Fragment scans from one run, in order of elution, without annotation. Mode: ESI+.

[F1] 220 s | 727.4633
237.0940 <0.78%>, 513.3369 <27.73%>, 514.3405 <7.31%>, 515.3444 <1.57%>, 727.4627 <100.00%>

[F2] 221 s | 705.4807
107.0540 <16.76%>, 123.0514 <23.49%>, 135.0904 <20.90%>, 155.0817 <17.11%>, 161.1074 <18.75%>, 183.1165 <53.03%>, 207.0823 <20.23%>, 223.1511 <100.00%>, 263.1858 <29.57%>, 265.1291 <28.10%>

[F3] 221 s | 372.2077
165.0612 <22.45%>, 174.0689 <48.44%>, 194.0864 <95.02%>, 198.0884 <25.49%>, 207.0946 <100.00%>, 216.1012 <75.88%>, 221.0768 <25.98%>, 240.1225 <25.24%>, 265.1415 <26.83%>, 372.2111 <20.02%>

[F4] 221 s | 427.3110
82.0300 <19.51%>, 109.0457 <18.76%>, 127.0585 <14.55%>, 128.0426 <100.00%>, 129.0466 <7.54%>, 272.2440 <33.33%>, 273.2477 <9.07%>, 381.3037 <56.25%>, 382.3050 <8.83%>, 427.3075 <12.98%>

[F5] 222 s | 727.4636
237.0936 <0.88%>, 513.3374 <24.87%>, 514.3401 <7.22%>, 515.3445 <1.08%>, 725.4480 <0.54%>, 727.4629 <100.00%>

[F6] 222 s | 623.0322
393.9629 <16.12%>, 413.9706 <10.40%>, 415.9663 <10.72%>, 455.9820 <14.51%>, 475.9903 <15.18%>, 477.9854 <28.38%>, 540.0039 <71.04%>, 541.0069 <8.81%>, 558.0159 <23.77%>, 623.0313 <100.00%>

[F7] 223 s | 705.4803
123.0523 <25.37%>, 161.1087 <25.20%>, 183.1173 <70.65%>, 207.0810 <24.40%>, 223.1510 <100.00%>, 263.1875 <44.24%>, 265.1248 <24.96%>, 329.1979 <24.80%>, 365.2182 <25.83%>, 644.0079 <31.37%>

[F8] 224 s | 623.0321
393.9629 <16.54%>, 413.9706 <10.62%>, 415.9653 <12.11%>, 455.9821 <14.28%>, 475.9886 <17.17%>, 477.9846 <31.13%>, 540.0044 <83.33%>, 541.0065 <10.90%>, 558.0147 <25.76%>, 623.0319 <100.00%>

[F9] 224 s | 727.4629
499.3254 <0.56%>, 513.3369 <22.30%>, 514.3434 <5.75%>, 515.3458 <1.72%>, 725.4409 <1.99%>, 727.4637 <100.00%>

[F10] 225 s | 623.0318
393.9627 <18.45%>, 413.9698 <11.52%>, 415.9659 <12.23%>, 455.9816 <16.41%>, 475.9898 <18.04%>, 477.9853 <33.44%>, 540.0035 <80.55%>, 541.0051 <9.61%>, 558.0156 <25.76%>, 623.0313 <100.00%>

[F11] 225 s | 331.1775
91.0211 <5.03%>, 98.9521 <100.00%>, 121.0711 <5.91%>, 135.0543 <5.45%>, 157.0754 <5.31%>, 161.0705 <5.91%>, 171.0966 <5.07%>, 174.9690 <5.80%>, 297.0620 <10.06%>, 331.1784 <66.36%>

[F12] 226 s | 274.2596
91.0202 <15.48%>, 105.0381 <18.02%>, 117.0405 <36.52%>, 119.0580 <14.37%>, 129.0423 <16.97%>, 131.0582 <46.73%>, 143.0588 <21.41%>, 145.0760 <38.50%>, 159.0927 <29.10%>, 274.2604 <100.00%>

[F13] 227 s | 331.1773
98.9520 <100.00%>, 116.9646 <4.99%>, 143.0572 <3.66%>, 155.0601 <4.11%>, 249.0940 <3.35%>, 272.1889 <10.14%>, 273.1914 <6.02%>, 297.0644 <8.07%>, 314.2094 <5.42%>, 331.1767 <68.55%>

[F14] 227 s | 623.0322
331.9435 <8.63%>, 393.9628 <15.32%>, 413.9705 <10.64%>, 415.9653 <10.18%>, 455.9830 <14.50%>, 475.9905 <15.83%>, 477.9848 <30.46%>, 540.0037 <77.12%>, 558.0140 <22.97%>, 623.0317 <100.00%>

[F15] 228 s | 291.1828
81.0355 <46.70%>, 91.0214 <59.77%>, 105.0386 <70.61%>, 117.0404 <78.91%>, 119.0565 <61.57%>, 129.0422 <44.31%>, 131.0576 <100.00%>, 133.0742 <47.31%>, 145.0749 <56.64%>, 147.0911 <44.43%>

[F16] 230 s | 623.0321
331.9425 <9.14%>, 393.9634 <17.26%>, 413.9706 <12.18%>, 415.9657 <11.62%>, 455.9822 <16.03%>, 475.9893 <18.81%>, 477.9851 <31.41%>, 540.0037 <92.54%>, 558.0148 <28.34%>, 623.0309 <100.00%>

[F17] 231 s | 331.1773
98.9515 <9.66%>, 105.0404 <8.07%>, 129.0434 <7.19%>, 142.0547 <4.25%>, 175.0893 <4.61%>, 215.0406 <5.05%>, 249.0938 <8.53%>, 267.0725 <4.28%>, 329.2672 <13.23%>, 331.1766 <100.00%>

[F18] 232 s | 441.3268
82.0305 <7.08%>, 109.0456 <6.65%>, 114.0610 <4.55%>, 127.0581 <4.32%>, 142.0602 <100.00%>, 143.0632 <8.94%>, 272.2439 <9.03%>, 381.3028 <17.29%>, 382.3070 <3.60%>, 441.3262 <14.18%>

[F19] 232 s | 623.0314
331.9430 <9.01%>, 393.9633 <16.64%>, 413.9709 <10.65%>, 415.9666 <8.72%>, 455.9828 <15.48%>, 475.9897 <17.98%>, 477.9850 <27.54%>, 540.0035 <75.98%>, 558.0149 <23.00%>, 623.0321 <100.00%>

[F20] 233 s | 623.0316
393.9622 <15.28%>, 413.9697 <9.95%>, 415.9659 <11.66%>, 455.9831 <15.60%>, 475.9885 <15.47%>, 477.9850 <28.94%>, 540.0037 <78.33%>, 541.0054 <9.40%>, 558.0154 <27.52%>, 623.0316 <100.00%>

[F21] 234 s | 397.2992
97.0434 <17.70%>, 116.0431 <13.46%>, 133.0716 <6.15%>, 143.0555 <100.00%>, 144.0591 <9.77%>, 145.0700 <10.79%>, 351.1766 <6.73%>, 379.2936 <8.04%>, 395.2657 <5.23%>, 397.3007 <96.48%>

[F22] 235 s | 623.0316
331.9433 <10.03%>, 393.9631 <19.80%>, 413.9704 <12.88%>, 415.9671 <11.26%>, 455.9823 <16.47%>, 475.9893 <18.41%>, 477.9845 <31.29%>, 540.0042 <83.45%>, 558.0157 <26.79%>, 623.0329 <100.00%>

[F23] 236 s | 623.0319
393.9632 <18.96%>, 413.9696 <11.20%>, 415.9645 <11.79%>, 455.9821 <15.67%>, 475.9900 <17.64%>, 477.9843 <30.65%>, 540.0041 <84.76%>, 541.0060 <8.51%>, 558.0146 <25.61%>, 623.0317 <100.00%>

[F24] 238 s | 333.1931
91.0229 <11.98%>, 95.0525 <15.65%>, 105.0398 <24.62%>, 121.0364 <14.01%>, 145.0754 <12.11%>, 157.0773 <18.51%>, 159.0897 <12.04%>, 197.1087 <23.13%>, 331.1740 <17.82%>, 333.1924 <100.00%>

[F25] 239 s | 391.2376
267.0719 <9.82%>, 269.0898 <12.16%>, 273.0866 <10.55%>, 285.0875 <28.20%>, 287.1151 <10.69%>, 305.1300 <14.16%>, 331.1371 <12.36%>, 355.1701 <10.28%>, 389.2209 <30.00%>, 391.2371 <100.00%>

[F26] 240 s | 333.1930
105.0406 <10.66%>, 107.0536 <5.85%>, 109.0349 <7.23%>, 117.0413 <6.15%>, 133.0753 <9.61%>, 145.0419 <5.15%>, 189.1096 <5.42%>, 191.0503 <8.31%>, 285.0885 <5.77%>, 333.1942 <100.00%>

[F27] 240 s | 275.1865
91.0206 <37.82%>, 105.0397 <38.04%>, 119.0568 <48.68%>, 131.0584 <74.02%>, 133.0736 <60.94%>, 143.0595 <35.38%>, 145.0751 <58.30%>, 157.0769 <44.82%>, 159.0931 <100.00%>, 173.1096 <55.03%>

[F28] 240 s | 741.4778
251.1096 <0.72%>, 513.3373 <19.14%>, 514.3409 <5.48%>, 515.3450 <1.05%>, 741.4787 <100.00%>

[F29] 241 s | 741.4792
251.1099 <0.75%>, 513.3373 <25.90%>, 514.3411 <7.29%>, 515.3450 <1.27%>, 741.4793 <100.00%>

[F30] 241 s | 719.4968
101.0274 <17.27%>, 123.0508 <16.17%>, 143.0444 <100.00%>, 153.0301 <14.06%>, 183.1157 <25.15%>, 207.0828 <24.96%>, 223.1514 <45.34%>, 251.1135 <27.88%>, 263.1865 <21.41%>, 265.1286 <14.56%>

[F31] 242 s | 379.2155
125.0411 <10.89%>, 148.9874 <13.78%>, 194.0855 <22.47%>, 207.0947 <24.83%>, 216.1020 <14.72%>, 265.1369 <10.00%>, 323.1462 <12.31%>, 339.1831 <11.52%>, 377.1852 <12.99%>, 377.2211 <100.00%>

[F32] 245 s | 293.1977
81.0347 <63.33%>, 91.0210 <87.79%>, 95.0533 <56.59%>, 105.0384 <100.00%>, 117.0398 <57.52%>, 119.0565 <91.60%>, 131.0574 <62.30%>, 133.0749 <68.12%>, 145.0753 <73.97%>, 177.1059 <62.84%>

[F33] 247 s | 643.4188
311.1671 <2.75%>, 333.1927 <100.00%>, 334.1967 <19.60%>, 335.2091 <11.92%>, 336.2136 <3.23%>, 357.1914 <2.10%>, 361.2257 <2.25%>, 413.2106 <2.15%>, 641.2599 <3.37%>, 641.4168 <2.02%>

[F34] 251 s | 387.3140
70.0281 <27.98%>, 113.0406 <6.16%>, 115.0571 <100.00%>, 116.0411 <45.36%>, 133.0694 <6.72%>, 158.0647 <10.55%>, 175.0960 <6.45%>, 351.2915 <7.34%>, 352.2748 <9.34%>, 385.3090 <14.73%>

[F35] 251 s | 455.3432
82.0307 <8.97%>, 109.0455 <20.14%>, 127.0592 <14.78%>, 128.0426 <66.99%>, 158.0920 <7.88%>, 300.2747 <13.18%>, 409.3359 <100.00%>, 410.3404 <21.33%>, 411.3484 <7.98%>, 455.3429 <21.30%>

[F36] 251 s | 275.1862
91.0211 <76.90%>, 105.0384 <100.00%>, 107.0549 <23.77%>, 117.0409 <33.30%>, 119.0562 <51.61%>, 131.0581 <68.07%>, 133.0738 <36.67%>, 145.0767 <65.43%>, 147.0902 <27.71%>, 157.0757 <26.39%>

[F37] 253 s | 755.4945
437.1876 <2.29%>, 438.1951 <0.53%>, 513.3375 <17.82%>, 514.3394 <5.38%>, 515.3480 <1.09%>, 713.4474 <2.18%>, 714.4584 <0.70%>, 752.4668 <1.08%>, 753.4103 <0.72%>, 755.4950 <100.00%>

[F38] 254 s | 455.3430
82.0300 <8.25%>, 100.0438 <16.03%>, 128.0426 <64.45%>, 129.0466 <5.03%>, 156.0763 <4.69%>, 300.2775 <4.35%>, 409.3356 <100.00%>, 410.3380 <30.71%>, 411.3421 <4.04%>, 455.3414 <17.63%>

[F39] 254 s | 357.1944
79.0195 <28.52%>, 81.0351 <36.79%>, 95.0528 <40.45%>, 107.0551 <28.34%>, 121.0721 <83.84%>, 135.0901 <90.92%>, 149.1064 <45.97%>, 219.1920 <62.30%>, 237.2041 <37.45%>, 357.1928 <100.00%>

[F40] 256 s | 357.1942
95.0530 <3.37%>, 121.0730 <3.18%>, 243.0797 <10.72%>, 245.0956 <2.39%>, 257.0960 <6.89%>, 263.1046 <2.60%>, 271.0974 <2.68%>, 275.1092 <3.58%>, 355.1799 <3.23%>, 357.1935 <100.00%>

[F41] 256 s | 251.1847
67.0174 <59.52%>, 79.0194 <37.96%>, 81.0350 <82.52%>, 91.0219 <20.92%>, 93.0376 <25.71%>, 95.0523 <100.00%>, 107.0541 <21.06%>, 109.0711 <83.79%>, 121.0725 <22.53%>, 131.0576 <19.01%>

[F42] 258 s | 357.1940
105.0382 <7.67%>, 121.0719 <7.14%>, 179.0474 <5.19%>, 197.0255 <4.47%>, 231.0350 <4.54%>, 243.0818 <6.23%>, 257.1013 <5.19%>, 275.1069 <8.61%>, 355.1773 <8.58%>, 357.1928 <100.00%>

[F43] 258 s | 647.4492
167.0829 <11.57%>, 328.2479 <16.49%>, 333.1920 <14.15%>, 335.2084 <100.00%>, 336.2150 <34.64%>, 353.1722 <9.38%>, 355.1755 <9.77%>, 357.1938 <30.96%>, 358.1997 <13.13%>, 379.1754 <14.47%>

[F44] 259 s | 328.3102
83.0507 <45.21%>, 93.0372 <91.11%>, 97.0698 <48.46%>, 107.0544 <49.58%>, 109.0714 <47.88%>, 121.0716 <56.05%>, 135.0904 <77.64%>, 139.0853 <38.31%>, 149.1064 <100.00%>, 163.1237 <70.75%>

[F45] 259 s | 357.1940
95.0527 <6.65%>, 105.0388 <5.85%>, 107.0538 <3.73%>, 109.0729 <3.77%>, 119.0571 <4.92%>, 131.0654 <4.04%>, 161.1104 <4.23%>, 201.0269 <5.50%>, 257.0977 <4.23%>, 357.1927 <100.00%>

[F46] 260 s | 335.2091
105.0382 <21.28%>, 117.0406 <26.71%>, 119.0574 <21.63%>, 129.0421 <35.21%>, 131.0569 <28.10%>, 133.0734 <28.44%>, 143.0592 <26.15%>, 157.0767 <26.61%>, 169.0797 <25.90%>, 335.2088 <100.00%>

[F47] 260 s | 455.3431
82.0303 <15.78%>, 109.0450 <17.19%>, 127.0586 <12.99%>, 128.0431 <100.00%>, 129.0454 <12.99%>, 175.0309 <19.46%>, 300.2777 <28.10%>, 409.3338 <55.37%>, 410.3409 <17.87%>, 455.3428 <31.84%>

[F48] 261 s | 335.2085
81.0346 <13.71%>, 107.9810 <21.47%>, 117.0405 <13.20%>, 119.0557 <20.20%>, 133.0734 <12.20%>, 141.0432 <11.96%>, 143.0590 <11.20%>, 157.0762 <15.53%>, 159.0929 <10.75%>, 335.2073 <100.00%>

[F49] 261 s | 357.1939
75.0193 <80.16%>, 105.0400 <6.87%>, 107.0553 <6.35%>, 109.0716 <9.96%>, 121.0700 <7.70%>, 135.0913 <7.83%>, 145.0761 <5.39%>, 215.0526 <5.39%>, 257.0993 <8.87%>, 357.1940 <100.00%>

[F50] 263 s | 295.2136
79.0190 <50.34%>, 81.0355 <52.25%>, 91.0205 <46.17%>, 93.0368 <46.09%>, 95.0533 <57.52%>, 105.0388 <38.84%>, 119.0572 <38.99%>, 133.0748 <43.92%>, 250.2361 <44.04%>, 280.2503 <100.00%>

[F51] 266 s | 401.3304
70.0283 <20.86%>, 115.0572 <100.00%>, 116.0410 <33.13%>, 141.0392 <7.27%>, 158.0580 <6.91%>, 347.2946 <7.69%>, 365.3064 <7.56%>, 366.2932 <11.24%>, 383.3204 <6.23%>, 384.3056 <7.80%>

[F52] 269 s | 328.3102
81.0352 <13.50%>, 95.0532 <11.55%>, 97.0693 <10.73%>, 107.0543 <12.63%>, 121.0723 <10.16%>, 135.0906 <11.05%>, 137.0325 <100.00%>, 138.0363 <11.51%>, 149.1068 <13.57%>, 313.1367 <10.41%>

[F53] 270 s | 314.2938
97.0694 <24.89%>, 121.0730 <39.87%>, 135.0906 <42.21%>, 149.1070 <37.79%>, 207.0130 <33.59%>, 219.1931 <44.63%>, 223.0446 <24.74%>, 225.0247 <100.00%>, 226.0263 <25.63%>, 237.2037 <31.01%>

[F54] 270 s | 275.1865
91.0211 <91.75%>, 93.0377 <35.64%>, 105.0391 <100.00%>, 107.0551 <35.77%>, 117.0408 <49.93%>, 119.0566 <82.47%>, 131.0583 <70.75%>, 133.0740 <73.24%>, 145.0754 <36.84%>, 147.0923 <37.18%>

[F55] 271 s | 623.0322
393.9626 <17.13%>, 413.9700 <8.31%>, 415.9656 <11.11%>, 455.9821 <14.93%>, 475.9892 <17.39%>, 477.9854 <28.34%>, 540.0036 <78.64%>, 541.0085 <9.72%>, 558.0155 <25.36%>, 623.0325 <100.00%>

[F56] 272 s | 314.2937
97.0692 <8.07%>, 135.0898 <9.25%>, 149.1070 <9.59%>, 207.0129 <26.51%>, 219.1920 <11.98%>, 223.0456 <20.28%>, 225.0250 <100.00%>, 226.0257 <19.87%>, 227.0190 <8.95%>, 299.0487 <12.12%>

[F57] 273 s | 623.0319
393.9637 <15.79%>, 413.9701 <10.79%>, 415.9651 <10.23%>, 455.9821 <15.33%>, 475.9897 <15.96%>, 477.9861 <32.08%>, 540.0045 <80.00%>, 541.0063 <9.48%>, 558.0146 <27.81%>, 623.0321 <100.00%>

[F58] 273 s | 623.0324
393.9630 <15.70%>, 413.9700 <10.32%>, 415.9659 <10.80%>, 455.9829 <13.36%>, 475.9895 <18.32%>, 477.9853 <27.44%>, 540.0045 <78.41%>, 541.0066 <8.41%>, 558.0157 <24.19%>, 623.0317 <100.00%>

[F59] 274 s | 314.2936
105.0394 <6.63%>, 107.0550 <7.72%>, 121.0715 <7.39%>, 207.0132 <31.01%>, 219.1924 <6.59%>, 223.0456 <21.19%>, 225.0250 <100.00%>, 226.0263 <19.51%>, 227.0094 <8.07%>, 299.0498 <8.78%>

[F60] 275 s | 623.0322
393.9637 <19.07%>, 413.9703 <12.02%>, 415.9660 <11.51%>, 455.9819 <16.35%>, 475.9891 <16.69%>, 477.9857 <32.48%>, 540.0041 <82.91%>, 541.0066 <9.15%>, 558.0148 <25.31%>, 623.0315 <100.00%>

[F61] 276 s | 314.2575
91.0198 <9.01%>, 105.0394 <8.86%>, 133.0735 <8.40%>, 207.0150 <22.49%>, 223.0457 <23.38%>, 225.0254 <100.00%>, 226.0266 <21.52%>, 227.0036 <9.66%>, 227.0242 <10.54%>, 299.0499 <8.60%>

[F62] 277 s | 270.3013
91.0202 <1.27%>, 95.0538 <0.93%>, 102.0965 <3.52%>, 105.0387 <1.44%>, 131.0592 <1.09%>, 169.0775 <1.03%>, 184.1829 <2.37%>, 186.2010 <34.23%>, 187.2044 <1.13%>, 270.3012 <100.00%>

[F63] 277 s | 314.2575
105.0393 <12.01%>, 145.0768 <10.68%>, 207.0137 <30.98%>, 208.0123 <8.70%>, 223.0477 <28.22%>, 225.0258 <100.00%>, 226.0257 <38.62%>, 227.0216 <12.15%>, 283.0160 <8.29%>, 299.0482 <20.07%>

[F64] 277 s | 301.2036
131.0580 <3.27%>, 167.0113 <4.82%>, 173.1107 <3.82%>, 256.0579 <53.81%>, 257.0616 <10.69%>, 257.1151 <4.96%>, 282.2657 <4.55%>, 284.0549 <33.64%>, 285.0577 <7.65%>, 299.0791 <100.00%>

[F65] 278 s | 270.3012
85.0682 <1.34%>, 102.0966 <3.52%>, 119.0578 <0.85%>, 121.0731 <1.43%>, 133.0723 <0.78%>, 159.0929 <0.88%>, 184.1848 <5.08%>, 186.2005 <32.13%>, 187.2040 <2.95%>, 270.3014 <100.00%>

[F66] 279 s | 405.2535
105.0394 <40.55%>, 107.9826 <21.73%>, 131.0588 <8.88%>, 145.0752 <6.75%>, 149.0821 <62.65%>, 315.1194 <16.93%>, 363.2057 <17.88%>, 403.2377 <25.22%>, 403.3254 <38.26%>, 405.2535 <100.00%>

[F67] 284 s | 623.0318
322.2248 <35.89%>, 393.9629 <17.11%>, 413.9705 <9.76%>, 415.9661 <9.14%>, 455.9831 <13.81%>, 475.9899 <16.17%>, 477.9848 <28.06%>, 540.0043 <72.98%>, 558.0151 <23.88%>, 623.0318 <100.00%>

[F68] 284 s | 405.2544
105.0417 <5.71%>, 107.9818 <6.81%>, 125.0430 <9.03%>, 339.1521 <12.19%>, 357.1639 <9.52%>, 363.2050 <9.88%>, 364.2137 <6.52%>, 403.2330 <13.33%>, 403.2763 <6.32%>, 405.2544 <100.00%>

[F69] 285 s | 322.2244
91.0214 <14.93%>, 105.0393 <15.95%>, 107.0538 <6.49%>, 119.0554 <6.38%>, 133.0755 <8.33%>, 143.0598 <8.71%>, 145.0767 <14.82%>, 155.0634 <12.06%>, 163.0866 <7.24%>, 322.2229 <100.00%>

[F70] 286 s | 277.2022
79.0197 <39.16%>, 81.0351 <23.11%>, 91.0214 <61.47%>, 93.0369 <100.00%>, 105.0388 <54.64%>, 107.0548 <50.05%>, 119.0564 <50.49%>, 133.0738 <40.89%>, 145.0758 <23.30%>, 147.0912 <47.92%>

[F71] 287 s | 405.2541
105.0385 <5.64%>, 211.0438 <3.24%>, 339.1519 <3.32%>, 339.1798 <3.48%>, 363.2065 <18.21%>, 364.2103 <3.32%>, 375.2431 <3.10%>, 386.3358 <4.80%>, 403.2362 <3.57%>, 405.2538 <100.00%>

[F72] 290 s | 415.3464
70.0280 <20.75%>, 115.0568 <100.00%>, 116.0414 <42.04%>, 158.0671 <46.85%>, 175.0961 <26.17%>, 339.1531 <17.29%>, 354.2916 <23.91%>, 396.3137 <16.37%>, 397.3262 <10.41%>, 413.3410 <92.48%>

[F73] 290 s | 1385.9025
695.4376 <0.90%>, 699.4271 <1.58%>, 709.4457 <1.01%>, 713.4498 <2.19%>, 714.4510 <0.93%>, 909.5632 <0.60%>, 1381.8823 <0.71%>, 1382.8979 <0.87%>, 1383.8878 <1.26%>, 1385.9008 <100.00%>

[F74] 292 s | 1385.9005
495.3322 <0.83%>, 695.4386 <1.32%>, 699.4381 <0.89%>, 713.4461 <5.04%>, 714.4650 <0.93%>, 895.5528 <0.85%>, 1381.8660 <0.92%>, 1382.8783 <1.70%>, 1383.8958 <3.01%>, 1385.9042 <100.00%>

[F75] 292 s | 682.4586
107.0543 <23.60%>, 123.0529 <20.25%>, 147.0928 <18.65%>, 155.0825 <26.32%>, 193.0643 <22.53%>, 205.1393 <18.41%>, 223.1508 <100.00%>, 224.1550 <21.56%>, 263.1848 <38.38%>, 269.1234 <31.10%>

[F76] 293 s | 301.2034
91.0206 <84.47%>, 93.0375 <48.19%>, 105.0391 <66.60%>, 117.0410 <88.09%>, 119.0564 <68.70%>, 131.0580 <100.00%>, 145.0754 <73.05%>, 159.0924 <72.46%>, 173.1101 <47.22%>, 301.2032 <50.59%>

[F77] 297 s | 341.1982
93.0364 <85.06%>, 121.0742 <74.51%>, 131.0594 <79.49%>, 134.0690 <60.11%>, 145.0765 <61.23%>, 157.0778 <68.41%>, 171.0943 <67.58%>, 301.2049 <65.38%>, 311.0773 <100.00%>, 341.1965 <60.64%>

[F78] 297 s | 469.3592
114.0618 <17.13%>, 127.0576 <3.83%>, 128.0439 <5.79%>, 142.0602 <100.00%>, 143.0634 <6.82%>, 381.1897 <6.22%>, 409.3359 <43.26%>, 410.3363 <12.95%>, 411.3510 <8.37%>, 469.3581 <23.06%>

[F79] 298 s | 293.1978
79.0189 <17.41%>, 91.0210 <26.37%>, 95.0159 <15.60%>, 121.0365 <17.10%>, 131.0587 <20.59%>, 135.0533 <33.18%>, 151.0866 <43.60%>, 159.0919 <15.11%>, 161.0723 <15.31%>, 177.1054 <100.00%>

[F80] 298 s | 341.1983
91.0209 <59.38%>, 105.0390 <53.86%>, 121.0715 <61.18%>, 131.0572 <68.55%>, 133.0762 <82.28%>, 134.0712 <100.00%>, 145.0745 <84.42%>, 159.0906 <63.53%>, 301.2055 <69.73%>, 302.2061 <54.35%>

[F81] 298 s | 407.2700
153.1136 <7.80%>, 276.9847 <2.32%>, 365.1368 <5.57%>, 365.2207 <15.22%>, 366.2244 <4.43%>, 383.1515 <4.26%>, 401.1612 <7.82%>, 405.2145 <3.12%>, 405.2525 <4.36%>, 407.2701 <100.00%>

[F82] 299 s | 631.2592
315.1813 <100.00%>, 337.1660 <26.00%>, 339.1524 <15.58%>, 341.1985 <23.01%>, 414.1786 <20.00%>, 432.1838 <19.04%>, 509.2513 <69.14%>, 510.2550 <37.16%>, 552.2720 <27.49%>, 631.2549 <35.72%>

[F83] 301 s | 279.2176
67.0168 <37.89%>, 79.0191 <25.32%>, 81.0350 <69.09%>, 93.0370 <26.25%>, 95.0531 <100.00%>, 105.0379 <15.84%>, 107.0560 <17.32%>, 109.0710 <29.10%>, 121.0725 <16.16%>, 135.0911 <18.35%>

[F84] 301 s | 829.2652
575.1567 <23.62%>, 691.2037 <23.18%>, 709.2200 <41.11%>, 710.2183 <17.80%>, 711.2149 <16.09%>, 719.2049 <32.57%>, 737.2145 <100.00%>, 738.2181 <46.00%>, 739.2138 <44.24%>, 740.2167 <16.28%>

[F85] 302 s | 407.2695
128.0425 <3.38%>, 143.0589 <3.60%>, 254.2331 <3.44%>, 341.1959 <5.33%>, 342.1972 <3.96%>, 365.2190 <12.07%>, 383.1448 <4.40%>, 401.1577 <8.93%>, 405.2863 <10.08%>, 407.2692 <100.00%>

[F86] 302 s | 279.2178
67.0171 <47.12%>, 79.0193 <20.74%>, 81.0356 <87.74%>, 91.0206 <15.25%>, 93.0371 <28.61%>, 95.0531 <100.00%>, 107.0549 <21.39%>, 109.0711 <38.57%>, 131.0575 <16.48%>, 135.0901 <18.87%>

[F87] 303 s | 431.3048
106.0187 <35.57%>, 116.0045 <16.47%>, 145.0349 <100.00%>, 163.0477 <13.68%>, 233.2088 <13.78%>, 251.2202 <21.48%>, 280.2504 <42.26%>, 298.2613 <10.01%>, 326.2570 <11.13%>, 395.2817 <14.03%>

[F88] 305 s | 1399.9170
223.1525 <1.43%>, 695.4283 <1.13%>, 709.4487 <2.03%>, 710.4574 <0.93%>, 713.4478 <2.19%>, 727.4628 <1.49%>, 728.4621 <0.52%>, 1396.8861 <0.76%>, 1397.8994 <2.50%>, 1399.9174 <100.00%>

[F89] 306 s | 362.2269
82.0303 <5.77%>, 91.0209 <5.62%>, 105.0391 <4.92%>, 107.9807 <100.00%>, 140.0260 <7.17%>, 152.0274 <5.90%>, 166.0445 <7.53%>, 328.1985 <7.09%>, 360.2261 <23.65%>, 362.2258 <11.63%>

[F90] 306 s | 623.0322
331.9424 <9.63%>, 393.9633 <18.62%>, 413.9703 <10.55%>, 415.9662 <10.56%>, 455.9825 <14.57%>, 475.9894 <17.27%>, 477.9841 <29.76%>, 540.0037 <82.58%>, 558.0155 <26.16%>, 623.0320 <100.00%>

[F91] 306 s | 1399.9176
223.1497 <1.99%>, 695.4251 <0.64%>, 699.3529 <1.12%>, 709.4465 <1.62%>, 710.4487 <0.87%>, 713.4477 <1.59%>, 1395.8837 <1.18%>, 1396.8916 <2.54%>, 1397.9023 <5.54%>, 1399.9171 <100.00%>

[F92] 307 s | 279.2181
79.0194 <29.69%>, 81.0358 <77.10%>, 93.0371 <83.35%>, 95.0528 <100.00%>, 105.0387 <33.11%>, 107.0544 <50.73%>, 119.0562 <36.23%>, 121.0720 <68.51%>, 131.0583 <30.32%>, 135.0913 <28.83%>

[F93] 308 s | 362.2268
91.0213 <6.14%>, 93.0375 <6.34%>, 105.0392 <6.25%>, 107.9807 <100.00%>, 140.0251 <4.47%>, 152.0282 <5.24%>, 166.0452 <5.22%>, 328.1967 <5.46%>, 360.2253 <15.31%>, 362.2256 <11.06%>

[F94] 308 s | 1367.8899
223.1497 <0.54%>, 495.3214 <0.53%>, 695.4380 <1.32%>, 1365.8695 <0.61%>, 1367.8888 <100.00%>

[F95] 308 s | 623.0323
393.9629 <16.26%>, 413.9702 <11.45%>, 415.9670 <9.58%>, 455.9814 <13.94%>, 475.9889 <15.69%>, 477.9838 <26.63%>, 540.0043 <71.73%>, 541.0071 <8.20%>, 558.0146 <25.17%>, 623.0317 <100.00%>

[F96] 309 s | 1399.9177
223.1505 <0.51%>, 495.3256 <0.58%>, 695.4358 <0.70%>, 709.4517 <2.15%>, 710.4547 <0.99%>, 713.4478 <3.00%>, 714.4507 <1.09%>, 727.4627 <1.04%>, 1399.9176 <100.00%>

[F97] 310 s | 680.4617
119.0557 <15.50%>, 123.0516 <26.98%>, 151.0866 <15.32%>, 159.0924 <15.55%>, 165.1036 <15.82%>, 183.1163 <42.19%>, 191.1223 <15.48%>, 223.1515 <100.00%>, 263.1872 <22.01%>, 269.1242 <18.24%>

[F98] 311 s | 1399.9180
513.3386 <0.85%>, 708.4415 <0.63%>, 708.9430 <0.58%>, 709.4525 <2.58%>, 710.4570 <1.12%>, 713.4484 <4.67%>, 714.4523 <1.47%>, 909.5607 <0.69%>, 1397.9028 <0.73%>, 1399.9185 <100.00%>

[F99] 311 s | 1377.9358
223.1514 <100.00%>, 263.1852 <35.08%>, 269.1246 <23.34%>, 391.2408 <20.02%>, 587.3942 <26.78%>, 619.4207 <25.78%>, 655.4424 <27.27%>, 673.4532 <90.14%>, 674.4561 <39.99%>, 687.4703 <23.46%>

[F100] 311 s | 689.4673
107.0547 <11.58%>, 123.0527 <11.92%>, 151.0870 <11.02%>, 161.1081 <14.42%>, 183.1164 <24.18%>, 223.1515 <100.00%>, 224.1554 <16.55%>, 251.1139 <11.08%>, 263.1859 <28.88%>, 265.1290 <12.51%>

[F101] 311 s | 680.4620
123.0522 <35.99%>, 133.0747 <30.15%>, 183.1151 <31.57%>, 223.1521 <100.00%>, 263.1848 <28.25%>, 317.1961 <41.28%>, 351.1767 <30.15%>, 361.2270 <37.08%>, 384.2139 <54.83%>, 385.2150 <28.88%>

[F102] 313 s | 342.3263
97.0693 <45.58%>, 121.0725 <65.87%>, 135.0898 <96.14%>, 139.0857 <53.96%>, 149.1077 <73.78%>, 153.1021 <44.78%>, 163.1246 <58.89%>, 177.1415 <44.46%>, 247.2263 <100.00%>, 265.2374 <73.29%>

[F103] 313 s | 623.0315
393.9629 <15.77%>, 413.9708 <10.45%>, 415.9656 <9.81%>, 455.9818 <14.93%>, 475.9901 <16.96%>, 477.9856 <28.46%>, 540.0041 <87.47%>, 541.0071 <10.15%>, 558.0156 <23.63%>, 623.0325 <100.00%>

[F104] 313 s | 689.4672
123.0524 <15.83%>, 147.0908 <17.37%>, 155.0821 <24.15%>, 161.1084 <13.95%>, 183.1159 <43.97%>, 223.1517 <100.00%>, 224.1541 <14.86%>, 263.1865 <35.38%>, 265.1280 <17.35%>, 687.4153 <18.63%>

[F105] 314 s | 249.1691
79.0195 <75.93%>, 91.0214 <44.63%>, 93.0369 <100.00%>, 95.0527 <36.69%>, 105.0388 <30.40%>, 107.0550 <53.61%>, 119.0558 <39.11%>, 121.0722 <69.09%>, 135.0904 <81.88%>, 147.0909 <29.08%>

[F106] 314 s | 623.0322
393.9632 <14.78%>, 413.9701 <11.32%>, 415.9659 <10.89%>, 455.9816 <15.53%>, 475.9890 <15.68%>, 477.9847 <30.38%>, 540.0045 <79.41%>, 541.0068 <8.60%>, 558.0151 <25.91%>, 623.0320 <100.00%>

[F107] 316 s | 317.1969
95.0534 <15.99%>, 105.0393 <17.02%>, 119.0568 <14.59%>, 133.0751 <15.00%>, 145.0736 <14.07%>, 161.1074 <14.17%>, 171.0928 <15.52%>, 241.0949 <16.66%>, 259.1062 <30.83%>, 317.1969 <100.00%>

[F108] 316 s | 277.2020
79.0194 <31.88%>, 91.0210 <39.70%>, 93.0372 <67.68%>, 105.0394 <35.96%>, 107.0552 <45.73%>, 135.0536 <31.20%>, 145.0750 <27.98%>, 147.0909 <36.23%>, 171.0935 <29.79%>, 191.1227 <100.00%>

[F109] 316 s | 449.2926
136.0343 <1.08%>, 152.0437 <9.28%>, 169.0784 <1.23%>, 320.2081 <1.79%>, 333.1646 <0.96%>, 369.1860 <2.38%>, 446.3791 <11.00%>, 447.2555 <1.79%>, 447.3810 <4.89%>, 449.2927 <100.00%>

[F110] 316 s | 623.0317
393.9616 <17.02%>, 413.9707 <10.24%>, 415.9669 <11.60%>, 455.9828 <16.02%>, 475.9892 <15.96%>, 477.9852 <28.82%>, 540.0044 <78.02%>, 541.0066 <10.06%>, 558.0150 <28.38%>, 623.0322 <100.00%>

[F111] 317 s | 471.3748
84.0465 <23.62%>, 111.0618 <31.01%>, 116.0775 <32.03%>, 129.0745 <39.43%>, 144.0764 <16.02%>, 300.2775 <19.82%>, 393.3420 <7.83%>, 411.3508 <100.00%>, 412.3557 <30.76%>, 471.3741 <34.33%>

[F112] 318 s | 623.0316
393.9639 <14.13%>, 413.9712 <7.73%>, 415.9663 <9.20%>, 455.9815 <13.94%>, 475.9892 <15.41%>, 477.9864 <27.74%>, 540.0042 <76.82%>, 541.0080 <8.69%>, 558.0156 <22.79%>, 623.0321 <100.00%>

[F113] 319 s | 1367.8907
350.2554 <0.68%>, 495.3250 <0.84%>, 677.4257 <2.04%>, 678.4271 <0.61%>, 713.4478 <2.01%>, 715.5059 <0.66%>, 1365.8662 <1.07%>, 1367.8906 <100.00%>

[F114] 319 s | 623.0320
393.9620 <18.26%>, 413.9701 <10.84%>, 415.9664 <10.47%>, 455.9811 <16.08%>, 475.9888 <17.37%>, 477.9860 <32.62%>, 540.0039 <86.62%>, 541.0046 <9.62%>, 558.0147 <25.20%>, 623.0322 <100.00%>

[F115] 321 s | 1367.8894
223.1514 <0.78%>, 495.3248 <0.65%>, 513.3438 <0.66%>, 677.4252 <2.56%>, 678.4287 <0.83%>, 713.4412 <2.11%>, 714.4462 <0.51%>, 1365.8704 <0.98%>, 1367.8887 <100.00%>

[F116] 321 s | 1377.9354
223.1513 <54.59%>, 263.1859 <27.78%>, 269.1237 <17.30%>, 333.1944 <17.48%>, 587.3943 <19.75%>, 619.4200 <19.18%>, 655.4416 <18.64%>, 673.4530 <100.00%>, 674.4569 <37.26%>, 687.4697 <17.82%>

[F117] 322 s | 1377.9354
223.1518 <57.47%>, 263.1855 <32.79%>, 269.1234 <20.65%>, 391.2388 <19.86%>, 587.3942 <21.35%>, 601.4095 <17.22%>, 655.4409 <35.23%>, 673.4539 <100.00%>, 674.4572 <37.94%>, 687.4689 <18.42%>

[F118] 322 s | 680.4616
121.0719 <9.50%>, 183.1178 <19.27%>, 223.1520 <42.72%>, 263.1841 <17.88%>, 317.1964 <21.66%>, 353.2571 <100.00%>, 354.2614 <17.20%>, 373.2257 <11.79%>, 385.1719 <47.44%>, 386.1732 <12.71%>

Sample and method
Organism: Rivulariaceae (cyanobacteria)
Instrument: maXis
Sample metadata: extract: crude extract; method: C18 reversed phase LC-MS/MS, maXis Q-TOF, ESI
Title: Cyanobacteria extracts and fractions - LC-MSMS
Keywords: Rivulariaceae, Cyanobacteria
